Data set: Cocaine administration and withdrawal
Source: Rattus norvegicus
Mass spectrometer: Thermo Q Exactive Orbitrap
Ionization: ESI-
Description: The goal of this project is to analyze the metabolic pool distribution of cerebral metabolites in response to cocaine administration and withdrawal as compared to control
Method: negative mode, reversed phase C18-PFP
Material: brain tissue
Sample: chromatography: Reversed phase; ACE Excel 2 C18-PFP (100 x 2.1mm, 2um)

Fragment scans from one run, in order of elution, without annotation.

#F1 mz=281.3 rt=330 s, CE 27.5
strong (>30%): 263.2 281.3
medium (5-30%): 81.0 155.0 264.2
weak (<5%): 125.1 261.8

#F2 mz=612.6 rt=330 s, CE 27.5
strong (>30%): 241.0 279.2 281.3 295.3 307.4 315.1 431.4 612.5
medium (5-30%): 296.2 319.3

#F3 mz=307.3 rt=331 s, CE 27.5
strong (>30%): 289.2
medium (5-30%): 287.3 290.4
weak (<5%): 233.2 271.2

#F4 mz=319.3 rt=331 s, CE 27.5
strong (>30%): 275.2
medium (5-30%): 276.4 299.2 301.2 317.2
weak (<5%): 221.2 302.3

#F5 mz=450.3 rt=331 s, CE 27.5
strong (>30%): 253.2
medium (5-30%): 254.2

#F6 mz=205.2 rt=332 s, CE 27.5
strong (>30%): 205.1
weak (<5%): 189.1 190.1

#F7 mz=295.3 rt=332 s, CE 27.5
strong (>30%): 277.2 295.2
medium (5-30%): 203.2 278.4 282.0
weak (<5%): 177.1 259.3

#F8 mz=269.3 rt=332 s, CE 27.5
strong (>30%): 269.2
medium (5-30%): 251.3 252.3
weak (<5%): 238.2

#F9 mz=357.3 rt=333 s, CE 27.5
strong (>30%): 313.3
medium (5-30%): 259.3 279.3 314.2 339.3

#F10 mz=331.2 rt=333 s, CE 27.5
strong (>30%): 313.3
medium (5-30%): 314.3
weak (<5%): 331.3

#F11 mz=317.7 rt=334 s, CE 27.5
strong (>30%): 297.6 298.5
medium (5-30%): 296.6

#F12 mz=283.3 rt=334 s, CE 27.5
strong (>30%): 265.2 283.3
medium (5-30%): 264.6 266.3
weak (<5%): 149.2 199.1

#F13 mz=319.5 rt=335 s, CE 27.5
strong (>30%): 298.5
medium (5-30%): 299.5

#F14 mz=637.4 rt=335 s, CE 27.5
strong (>30%): 318.5 505.4 506.4
medium (5-30%): 280.1 295.3 296.4 317.3 319.6 331.5 400.3

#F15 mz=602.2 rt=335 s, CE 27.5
strong (>30%): 283.3 295.3 317.5 527.5
medium (5-30%): 284.2 455.4 540.3 544.7 583.9 601.9

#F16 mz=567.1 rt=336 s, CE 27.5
strong (>30%): 475.2 523.6 537.1 547.9 549.7
medium (5-30%): 237.8 272.4 293.4 311.3 534.6

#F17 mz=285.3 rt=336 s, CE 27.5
strong (>30%): 266.3
medium (5-30%): 267.1 285.4

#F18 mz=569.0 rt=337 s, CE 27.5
strong (>30%): 283.2
medium (5-30%): 284.3

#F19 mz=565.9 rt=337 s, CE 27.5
strong (>30%): 336.4 339.5 364.4 522.5 534.6
medium (5-30%): 234.2 284.3 297.7 326.3 547.4

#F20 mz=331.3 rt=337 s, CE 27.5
strong (>30%): 313.3
medium (5-30%): 314.3
weak (<5%): 331.3

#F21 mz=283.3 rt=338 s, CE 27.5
strong (>30%): 265.2 283.4
medium (5-30%): 174.1 266.2

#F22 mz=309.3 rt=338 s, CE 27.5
strong (>30%): 291.2 292.4 309.2
medium (5-30%): 137.1 155.3 225.5 284.2
weak (<5%): 97.1 196.9 216.9

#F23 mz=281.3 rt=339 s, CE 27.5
strong (>30%): 262.1 263.3 281.3
medium (5-30%): 207.8 221.3 223.2 248.3 251.2 264.4
weak (<5%): 95.1

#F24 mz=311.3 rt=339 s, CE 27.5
strong (>30%): 292.3
medium (5-30%): 182.8 293.2 302.2
weak (<5%): 155.2 184.0 197.1 275.3

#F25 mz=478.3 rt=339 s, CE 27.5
strong (>30%): 281.3

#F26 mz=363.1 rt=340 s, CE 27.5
strong (>30%): 271.1 289.1

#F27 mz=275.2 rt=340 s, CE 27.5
strong (>30%): 231.2
medium (5-30%): 177.1 257.2

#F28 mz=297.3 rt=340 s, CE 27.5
strong (>30%): 279.4 297.2
medium (5-30%): 183.0 204.1 253.3 280.3
weak (<5%): 182.3 294.3

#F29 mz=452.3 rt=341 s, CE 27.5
strong (>30%): 255.2
weak (<5%): 256.4

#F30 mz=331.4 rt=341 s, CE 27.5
strong (>30%): 313.3
medium (5-30%): 314.2
weak (<5%): 331.2

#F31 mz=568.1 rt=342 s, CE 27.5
strong (>30%): 407.2

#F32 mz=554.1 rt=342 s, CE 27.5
strong (>30%): 407.2
weak (<5%): 433.3

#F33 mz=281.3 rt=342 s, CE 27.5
strong (>30%): 262.2 263.3 281.3
medium (5-30%): 169.0 219.2 237.1 245.4 248.3 264.3
weak (<5%): 244.4

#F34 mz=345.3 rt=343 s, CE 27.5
strong (>30%): 313.3
medium (5-30%): 314.3 331.3

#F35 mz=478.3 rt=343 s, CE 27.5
strong (>30%): 281.3
medium (5-30%): 282.2

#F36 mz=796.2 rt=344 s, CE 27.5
strong (>30%): 476.1 731.4 732.3 749.3 775.1
medium (5-30%): 311.3 536.5 680.4 698.5 750.4

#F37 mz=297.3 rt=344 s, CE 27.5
strong (>30%): 279.3 297.2
medium (5-30%): 147.1 202.2 213.1 258.0 280.3 281.1
weak (<5%): 269.1 282.1

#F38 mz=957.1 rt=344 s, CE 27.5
strong (>30%): 478.3
medium (5-30%): 281.2

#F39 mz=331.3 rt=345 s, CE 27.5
strong (>30%): 313.4
medium (5-30%): 314.3
weak (<5%): 331.3

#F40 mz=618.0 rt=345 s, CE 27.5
strong (>30%): 197.0 457.3 470.4 528.4 542.0 555.4 556.5 588.6 599.4
medium (5-30%): 586.3

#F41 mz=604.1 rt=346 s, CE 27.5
strong (>30%): 457.2 542.2
medium (5-30%): 483.3
weak (<5%): 528.2

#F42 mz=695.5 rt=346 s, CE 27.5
strong (>30%): 277.2 417.2
medium (5-30%): 278.1 320.2 392.2 418.2 435.2 477.3
weak (<5%): 257.2

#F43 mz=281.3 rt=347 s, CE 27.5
strong (>30%): 262.2 263.2 281.2
medium (5-30%): 183.1 189.1 225.0 245.4 249.3 261.2 264.3

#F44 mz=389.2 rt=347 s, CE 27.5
strong (>30%): 297.2 315.2
weak (<5%): 271.3

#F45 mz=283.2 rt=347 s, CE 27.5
strong (>30%): 174.1 199.1 265.2
medium (5-30%): 82.9 109.0 135.1 161.1 187.1 189.1 266.2

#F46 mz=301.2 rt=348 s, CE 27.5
strong (>30%): 257.2
medium (5-30%): 203.2
weak (<5%): 283.2

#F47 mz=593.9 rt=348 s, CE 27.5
strong (>30%): 311.4 339.4 364.4 433.4 546.4 562.7
medium (5-30%): 367.5 392.5 561.9 563.6

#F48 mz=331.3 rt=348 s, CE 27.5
strong (>30%): 313.3
medium (5-30%): 314.4
weak (<5%): 331.3

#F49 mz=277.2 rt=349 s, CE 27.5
strong (>30%): 233.2 259.1
weak (<5%): 179.2 257.1 260.2

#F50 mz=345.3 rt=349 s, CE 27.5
strong (>30%): 313.2
medium (5-30%): 314.3
weak (<5%): 331.2

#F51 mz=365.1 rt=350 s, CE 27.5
strong (>30%): 273.2 291.2

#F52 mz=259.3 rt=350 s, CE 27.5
strong (>30%): 83.0 97.0 109.0 159.0 231.1 239.1
medium (5-30%): 163.1 203.2 240.2 241.2

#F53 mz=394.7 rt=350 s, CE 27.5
strong (>30%): 338.1 367.3
medium (5-30%): 277.1 303.3 319.3 350.4 351.4 375.1 377.2 394.4

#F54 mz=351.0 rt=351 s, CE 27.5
strong (>30%): 233.2 277.2
medium (5-30%): 259.2 335.1 336.3

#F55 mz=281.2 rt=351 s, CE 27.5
strong (>30%): 262.3 263.2 281.2
medium (5-30%): 236.2 251.4 260.2 264.3
weak (<5%): 138.6 234.5 235.2

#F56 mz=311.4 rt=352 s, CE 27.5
strong (>30%): 293.3
medium (5-30%): 183.0 294.2 311.2

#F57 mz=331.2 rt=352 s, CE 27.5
strong (>30%): 313.3
medium (5-30%): 314.4
weak (<5%): 331.3

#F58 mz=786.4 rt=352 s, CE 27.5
strong (>30%): 699.4
medium (5-30%): 281.2 417.3
weak (<5%): 435.3

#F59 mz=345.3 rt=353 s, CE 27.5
strong (>30%): 313.3
medium (5-30%): 314.3
weak (<5%): 331.2

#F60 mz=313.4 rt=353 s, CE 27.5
strong (>30%): 294.3 295.4
medium (5-30%): 229.0 269.1 296.4 297.4 299.5 313.3
weak (<5%): 182.9 213.9

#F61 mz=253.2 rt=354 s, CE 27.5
strong (>30%): 253.2
medium (5-30%): 235.3
weak (<5%): 97.0 125.0 168.9 233.3 234.1 236.1 236.8

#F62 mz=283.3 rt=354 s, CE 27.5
strong (>30%): 265.3 283.1
medium (5-30%): 135.0 239.1 253.2 255.4 263.9 266.3
weak (<5%): 174.2 197.1

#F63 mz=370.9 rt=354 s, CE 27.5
strong (>30%): 253.3 313.3 326.3 339.2 353.3 354.1 355.3
medium (5-30%): 312.2 351.7 352.4

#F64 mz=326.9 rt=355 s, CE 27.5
strong (>30%): 283.2 309.2
medium (5-30%): 183.1 183.9 184.9 294.3 295.2 297.3 307.3 308.3

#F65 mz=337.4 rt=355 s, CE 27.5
strong (>30%): 319.3
medium (5-30%): 196.0 209.3 211.2 293.2 297.0 304.0 305.3 309.2 310.4

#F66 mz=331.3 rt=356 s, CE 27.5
strong (>30%): 313.3
medium (5-30%): 314.3
weak (<5%): 331.2

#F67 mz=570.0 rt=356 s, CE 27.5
strong (>30%): 409.2

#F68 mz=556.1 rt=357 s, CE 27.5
strong (>30%): 409.2
weak (<5%): 435.3

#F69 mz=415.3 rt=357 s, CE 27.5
strong (>30%): 323.2 341.2
medium (5-30%): 297.2
weak (<5%): 371.2

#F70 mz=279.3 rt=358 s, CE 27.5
strong (>30%): 261.1
medium (5-30%): 262.2
weak (<5%): 243.2 259.1 279.2

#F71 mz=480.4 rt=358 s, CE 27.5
strong (>30%): 409.3 424.3
medium (5-30%): 408.5 423.3 425.3 437.4
weak (<5%): 421.4

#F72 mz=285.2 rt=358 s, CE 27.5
strong (>30%): 174.0 267.1
medium (5-30%): 159.1 161.1 189.1 201.1 265.1 268.3
weak (<5%): 82.9 122.9

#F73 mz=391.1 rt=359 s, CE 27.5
strong (>30%): 299.2 317.2

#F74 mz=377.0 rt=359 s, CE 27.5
strong (>30%): 259.3 303.2
medium (5-30%): 285.2

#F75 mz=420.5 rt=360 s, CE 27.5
strong (>30%): 327.2 345.3 403.1
medium (5-30%): 255.3 313.3 326.6 329.2 344.5 387.3 388.1

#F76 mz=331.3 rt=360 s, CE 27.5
strong (>30%): 313.2
medium (5-30%): 314.3
weak (<5%): 331.2

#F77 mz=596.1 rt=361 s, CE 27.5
strong (>30%): 435.4
weak (<5%): 434.8 463.4 505.3

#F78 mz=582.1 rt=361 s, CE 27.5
strong (>30%): 435.2
medium (5-30%): 461.3

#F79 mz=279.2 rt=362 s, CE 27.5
strong (>30%): 261.3
medium (5-30%): 262.2
weak (<5%): 243.1

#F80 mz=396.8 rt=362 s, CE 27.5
strong (>30%): 351.4 369.1
medium (5-30%): 279.4 287.2 340.2 353.4 366.3 370.1 378.5 379.4

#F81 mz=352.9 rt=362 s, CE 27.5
strong (>30%): 336.2 337.3
medium (5-30%): 265.1 279.2 293.1 309.3 310.2 325.4 338.3 347.3

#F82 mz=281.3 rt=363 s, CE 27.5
strong (>30%): 262.3
medium (5-30%): 260.2 261.6 263.3
weak (<5%): 281.2

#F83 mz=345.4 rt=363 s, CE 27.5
strong (>30%): 313.3
medium (5-30%): 314.3 331.3

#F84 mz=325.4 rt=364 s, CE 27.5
strong (>30%): 183.0 297.3 307.3 325.2
medium (5-30%): 169.9 183.9 197.1 261.2 306.2 308.4

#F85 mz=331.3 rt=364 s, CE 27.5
strong (>30%): 313.3
medium (5-30%): 314.3
weak (<5%): 331.3

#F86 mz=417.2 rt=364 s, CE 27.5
strong (>30%): 325.1 343.2

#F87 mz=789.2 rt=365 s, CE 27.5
strong (>30%): 642.6 699.5
medium (5-30%): 655.6 668.7 700.5
weak (<5%): 656.8 773.6

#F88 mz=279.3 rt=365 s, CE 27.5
strong (>30%): 261.2
medium (5-30%): 262.2
weak (<5%): 259.3 279.1

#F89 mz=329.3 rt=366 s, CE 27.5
strong (>30%): 285.2
medium (5-30%): 231.2 286.3 311.2

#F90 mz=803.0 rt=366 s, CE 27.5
strong (>30%): 669.7 670.9 739.4 742.5 743.5
medium (5-30%): 281.3 671.8 700.4 713.7 774.0

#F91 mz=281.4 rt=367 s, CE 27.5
strong (>30%): 262.2 263.3 281.3
medium (5-30%): 208.1 209.3 237.2 244.3 248.1 261.5 264.4

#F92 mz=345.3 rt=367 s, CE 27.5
strong (>30%): 313.3
medium (5-30%): 314.2
weak (<5%): 331.3

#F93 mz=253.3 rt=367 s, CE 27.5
strong (>30%): 253.2
medium (5-30%): 235.2
weak (<5%): 191.3 193.2 208.2 209.0 220.1 225.0 236.3

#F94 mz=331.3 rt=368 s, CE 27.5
strong (>30%): 313.3
medium (5-30%): 314.4
weak (<5%): 331.3

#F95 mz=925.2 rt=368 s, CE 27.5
strong (>30%): 663.1 836.9 837.6
medium (5-30%): 487.2 494.4 664.2 838.5 863.6 904.0
weak (<5%): 894.3

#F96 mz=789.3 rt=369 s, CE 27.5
strong (>30%): 642.6 699.6
medium (5-30%): 655.5 668.6 700.5
weak (<5%): 656.6 713.5 727.6

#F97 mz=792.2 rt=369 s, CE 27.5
strong (>30%): 643.6 644.5 700.7 701.7
medium (5-30%): 642.5 669.6 670.6 699.6 702.6 713.5

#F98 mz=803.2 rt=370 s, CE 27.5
strong (>30%): 669.6 670.8 743.5
medium (5-30%): 671.7 713.6 716.6 742.3 744.8 758.1 759.5

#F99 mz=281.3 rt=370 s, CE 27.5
strong (>30%): 263.3 281.3
medium (5-30%): 189.1 261.3 262.6 264.3
weak (<5%): 196.0 221.5 237.2 246.4

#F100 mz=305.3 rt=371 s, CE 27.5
strong (>30%): 261.3 287.2
medium (5-30%): 260.4 285.2 288.2 303.3
weak (<5%): 207.1 262.3
